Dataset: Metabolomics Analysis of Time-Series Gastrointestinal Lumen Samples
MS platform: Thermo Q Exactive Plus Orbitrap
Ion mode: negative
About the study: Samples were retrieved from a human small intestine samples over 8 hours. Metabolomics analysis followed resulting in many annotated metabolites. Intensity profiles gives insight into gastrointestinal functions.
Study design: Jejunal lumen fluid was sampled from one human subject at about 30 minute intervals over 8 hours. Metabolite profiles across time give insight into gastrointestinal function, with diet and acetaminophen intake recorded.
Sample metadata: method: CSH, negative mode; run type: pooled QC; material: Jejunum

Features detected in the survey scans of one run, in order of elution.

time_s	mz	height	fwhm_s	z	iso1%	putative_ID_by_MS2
246	154.9458	1.8e6	9	-	-
251	141.0153	6.6e6	5	-	-
253	212.0855	1.9e6	62	-	-
254	141.0153	6.7e6	3	-	-
257	154.9458	1.7e6	11	-	-
258	491.3513	1.5e6	3	1	36
259	515.3934	4.3e6	3	1	32
259	141.0153	7.0e6	3	-	-
265	212.1297	1.4e6	16	1	10
265	339.3254	3.1e7	3	1	25
265	421.3285	1.4e6	3	1	27
266	417.3360	4.1e6	3	1	31
266	141.0153	7.1e6	5	-	-
268	154.9458	1.7e6	6	-	-
268	141.0153	7.2e6	4	-	-
271	748.5119	1.3e6	4	1	45	C40H75NO9 [M+Cl]-
272	141.0153	7.2e6	2	-	-
275	141.0153	7.1e6	5	-	-
276	212.1326	1.2e6	1	1	11
278	212.0840	1.2e6	19	-	-
278	158.9739	1.3e6	56	-	-
281	141.0153	7.6e6	3	-	-
282	212.1294	1.3e6	5	-	-
282	154.9458	1.8e6	18	-	-
282	212.1328	1.2e6	5	-	-
286	141.0153	7.1e6	4	-	-
286	353.3412	4.9e6	3	1	27
287	212.1308	1.4e6	4	-	-
291	141.0153	8.0e6	3	-	-
291	403.3566	3.1e6	3	1	30
292	491.3578	2.4e6	7	1	37
293	505.3734	1.0e7	6	1	37
293	212.0687	3.7e6	3	-	-
293	212.0648	2.9e6	4	-	-
293	463.3266	2.9e6	6	1	33
293	377.2714	2.4e6	7	1	21
293	212.0157	1.5e6	10	1	11
294	367.2426	3.5e6	3	1	20
294	358.1499	1.2e6	6	1	20
294	141.0153	9.3e6	10	-	-
297	154.9458	1.5e6	2	-	-
300	212.0830	1.5e6	21	-	-
300	212.0200	1.2e6	3	-	-
300	154.9458	2.0e6	6	-	-
301	840.5739	2.1e6	4	1	52
304	212.0169	1.6e6	16	1	11
305	831.5348	1.6e6	4	1	52
305	212.0855	1.5e6	29	-	-
305	749.5317	6.9e7	4	1	43
306	141.0153	8.0e6	9	-	-
307	816.5741	3.2e6	5	1	53	PC 34:2, C42H80NO8P [M+CH3COO]-
308	463.3446	1.6e6	3	1	25
308	212.1324	1.3e6	4	1	11
308	367.3566	2.6e7	3	1	26
308	775.5952	1.1e7	4	1	48	C40H81N2O6P [M+CH3COO]-
308	491.3577	2.5e6	7	1	42
308	212.1294	1.6e6	11	1	9
309	154.9458	2.0e6	9	-	-
310	212.0644	2.5e6	5	-	-
314	141.0153	7.6e6	3	-	-
314	158.9739	1.3e6	18	-	-
314	232.9235	1.1e6	51	-	-
316	212.1329	1.2e6	6	-	-
317	154.9458	1.7e6	4	-	-
318	878.6013	1.2e6	5	1	60
319	141.0153	7.7e6	4	-	-
322	158.9739	1.3e6	3	-	-
324	141.0153	8.4e6	2	-	-
324	505.3735	7.6e6	5	1	34
324	491.3579	2.3e6	5	1	32
328	212.0189	1.4e6	10	-	-
329	212.0844	1.7e6	16	-	-
331	509.3748	1.4e7	4	-	-
331	511.3710	4.1e6	4	-	-
331	381.3724	2.8e6	4	1	26
331	212.0849	1.5e6	20	-	-
332	473.3982	8.7e7	4	1	35	C31H53O3-
332	519.4036	7.4e6	4	1	34	C32H55O5-
332	510.3782	4.7e6	4	-	-
332	212.0188	1.5e6	2	-	-
332	512.3750	1.5e6	4	1	21
332	533.4198	1.3e6	4	1	35	C33H57O5-
333	141.0153	8.3e6	5	-	-
333	212.1294	1.5e6	25	-	-
335	154.9458	2.0e6	16	-	-
335	212.0148	1.3e6	8	-	-
336	818.5899	5.7e6	5	1	52
336	367.2427	2.3e6	17	1	23
337	212.0855	1.3e6	16	-	-
339	141.0153	8.1e6	2	-	-
339	212.0173	1.5e6	4	-	-
340	572.4799	4.1e6	4	1	39
340	158.9739	1.4e6	19	1	3
340	596.5245	1.3e6	4	1	35	Cer 34:1;O2, C34H67NO3 [M+CH3COO]-
344	154.9458	1.6e6	35	-	-
344	212.0174	1.5e6	24	1	11
345	212.0199	1.2e6	4	-	-
345	212.1333	1.1e6	6	-	-
345	141.0153	8.0e6	3	-	-
345	158.9740	1.5e6	14	1	3
349	563.3398	1.9e6	4	1	42
349	599.3166	1.2e6	4	1	52
352	906.6330	1.7e6	5	1	56	C48H93NO12S [M-H]-
352	212.1294	1.4e6	11	-	-
354	395.3880	3.2e6	4	1	30
359	158.9739	1.4e6	7	-	-
360	675.5187	2.0e6	6	1	43
360	141.0153	9.4e6	7	-	-
360	588.4922	5.7e6	5	-	-
360	614.5177	1.5e6	5	-	-
362	610.5397	3.0e7	4	1	40	Cer 35:1;O2, C35H69NO3 [M+CH3COO]-
362	586.4955	1.8e7	5	1	41
362	596.5243	9.0e6	4	1	41	Cer 35:1;O2, C35H69NO3 [M+HCOO]-
362	613.5144	3.8e6	5	-	-
362	550.5185	3.2e6	4	1	44
362	505.3735	3.0e6	6	-	-
362	589.4958	2.2e6	5	1	21
362	212.0857	1.4e6	26	-	-
363	212.1324	1.4e6	10	-	-
365	141.0154	7.9e6	2	-	-
368	158.9739	1.4e6	5	-	-
369	212.0144	1.2e6	3	-	-
369	158.9739	1.3e6	1	-	-
371	141.0153	8.9e6	4	-	-
374	158.9739	1.5e6	4	-	-
374	126.9997	1.1e6	4	-	-
375	212.0175	1.4e6	7	-	-
377	141.0153	9.0e6	5	-	-
377	212.0146	1.2e6	5	-	-
378	158.9739	1.4e6	7	-	-
378	718.5377	7.9e6	5	1	43
378	154.9458	1.6e6	50	-	-
382	546.5436	2.5e6	4	1	38
383	141.0153	9.8e6	6	-	-
383	158.9740	1.4e6	2	-	-
384	212.1302	1.4e6	4	-	-
385	651.5190	1.8e6	8	1	47
387	141.0155	9.4e6	2	-	-
389	158.9740	1.7e6	34	1	3
390	212.0828	3.2e6	2	-	-
390	653.4901	8.8e6	4	1	45
390	663.5189	4.1e6	4	1	44
391	677.5344	2.1e7	4	1	48
391	141.0153	1.0e7	6	1	5
391	505.3735	3.1e6	6	1	41
391	655.4877	2.9e6	4	1	40
392	212.0171	1.4e6	13	-	-
397	529.4610	1.2e6	4	1	34
401	126.9997	1.1e6	6	-	-
406	212.0644	2.4e6	4	-	-
408	212.0143	1.1e6	5	-	-
411	529.4609	5.7e7	4	1	39
411	565.4377	3.7e6	4	1	38
412	212.0179	1.4e6	11	-	-
416	212.0151	1.4e6	5	-	-
418	658.5662	1.2e6	4	1	43
419	653.5346	9.4e6	4	1	46
419	629.4901	3.9e6	3	1	39
419	639.5189	1.5e6	4	1	41
419	212.0198	1.3e6	3	-	-
420	212.1293	1.6e6	15	1	11
421	141.0153	1.3e7	20	-	-
421	212.0167	1.6e6	18	-	-
422	377.2715	3.4e6	8	1	21
422	281.2476	2.7e6	6	-	-
423	679.5500	7.9e7	4	1	45
423	665.5347	1.5e7	4	1	43
423	655.5060	1.1e7	6	1	44
423	505.3736	6.3e6	7	1	36
423	463.3267	3.2e6	7	-	-
423	491.3578	1.6e6	7	1	36
423	723.5578	1.2e6	4	1	41
426	158.9739	1.9e6	10	-	-
426	126.9997	1.3e6	19	-	-
426	212.1330	1.2e6	7	-	-
427	126.9997	1.3e6	8	-	-
428	527.4453	2.2e6	5	1	38	C35H59O3-
434	141.0153	1.3e7	2	-	-
434	158.9740	1.5e6	12	-	-
437	126.9997	1.4e6	4	-	-
438	212.1277	1.3e6	2	-	-
440	141.0154	1.3e7	3	-	-
442	141.0154	1.3e7	3	-	-
442	212.1280	1.3e6	3	-	-
444	141.0153	1.3e7	2	-	-
444	126.9997	1.5e6	6	-	-
446	158.9739	1.7e6	2	-	-
446	212.0148	1.2e6	2	-	-
446	141.0153	1.4e7	2	-	-
446	212.1313	1.4e6	16	-	-
447	158.9740	1.7e6	3	-	-
447	126.9997	1.5e6	6	-	-
450	212.0179	1.4e6	7	-	-
450	158.9740	1.7e6	6	-	-
451	141.0154	1.4e7	6	-	-
456	212.0147	1.2e6	8	-	-
458	681.5660	1.9e6	4	1	45
459	212.0176	1.4e6	5	1	11
460	126.9997	1.7e6	5	-	-
464	126.9997	1.8e6	5	1	3
